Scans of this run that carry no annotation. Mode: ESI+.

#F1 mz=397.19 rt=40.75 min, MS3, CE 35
[379.18, 100]

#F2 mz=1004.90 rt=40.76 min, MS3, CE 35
[399.21, 37]
[702.32, 42]
[747.02, 28]
[853.96, 37]
[897.49, 52]
[922.51, 38]
[930.02, 41]
[944.58, 100]
[975.28, 68]
[980.50, 97]

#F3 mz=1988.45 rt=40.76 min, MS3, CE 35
[1903.08, 51]
[1904.15, 81]
[1923.69, 73]
[1930.65, 31]
[1946.31, 38]
[1952.35, 77]
[1961.96, 22]
[1967.32, 21]
[1972.69, 22]
[1981.51, 100]

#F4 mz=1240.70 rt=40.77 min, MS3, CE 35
[402.23, 34]
[767.60, 17]
[812.71, 17]
[854.49, 18]
[899.66, 13]
[949.63, 19]
[1008.61, 19]
[1022.52, 18]
[1030.69, 18]
[1222.72, 100]

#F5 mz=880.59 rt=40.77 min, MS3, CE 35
[539.54, 17]
[557.43, 37]
[567.56, 18]
[670.61, 24]
[733.85, 21]
[749.83, 32]
[767.60, 68]
[775.53, 17]
[852.74, 36]
[862.50, 100]

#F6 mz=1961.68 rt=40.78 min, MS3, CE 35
[1893.69, 5]
[1927.71, 31]
[1940.32, 8]
[1941.18, 100]
[1944.94, 39]
[1946.10, 7]
[1952.35, 24]
[1955.87, 14]
[1957.54, 9]
[1959.18, 6]

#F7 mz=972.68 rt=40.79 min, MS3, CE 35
[290.34, 5]
[442.17, 12]
[604.41, 4]
[741.53, 44]
[820.35, 4]
[916.13, 23]
[922.35, 100]

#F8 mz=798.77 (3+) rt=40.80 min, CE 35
[728.28, 100]
[731.90, 15]
[743.98, 53]
[910.63, 25]
[1079.90, 31]
[1091.87, 49]
[1949.32, 52]
[1957.53, 15]
[1973.14, 22]
[1983.14, 15]

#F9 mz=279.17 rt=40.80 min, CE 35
[119.99, 100]
[131.92, 4]
[233.06, 33]
[261.02, 15]

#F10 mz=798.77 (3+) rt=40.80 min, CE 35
[728.41, 100]
[732.01, 12]
[744.12, 42]
[910.47, 16]
[911.21, 18]
[1079.96, 26]
[1091.90, 39]
[1092.81, 14]
[1910.28, 12]
[1981.89, 14]

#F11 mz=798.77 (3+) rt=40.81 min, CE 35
[728.15, 100]
[731.91, 13]
[743.84, 39]
[910.57, 28]
[993.66, 17]
[1015.59, 20]
[1079.64, 19]
[1091.63, 53]
[1995.69, 29]
[1996.91, 32]

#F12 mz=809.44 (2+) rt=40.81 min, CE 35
[378.24, 18]
[709.98, 21]
[718.99, 31]
[738.41, 32]
[880.53, 73]
[881.58, 17]
[995.53, 26]
[1153.68, 39]
[1240.65, 100]
[1241.75, 28]

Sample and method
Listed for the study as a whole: food metagenome, blank sample
Acquired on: LTQ-FT (Thermo Fisher Scientific)
Sample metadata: food: Pork hum; organism: food metagenome
Project: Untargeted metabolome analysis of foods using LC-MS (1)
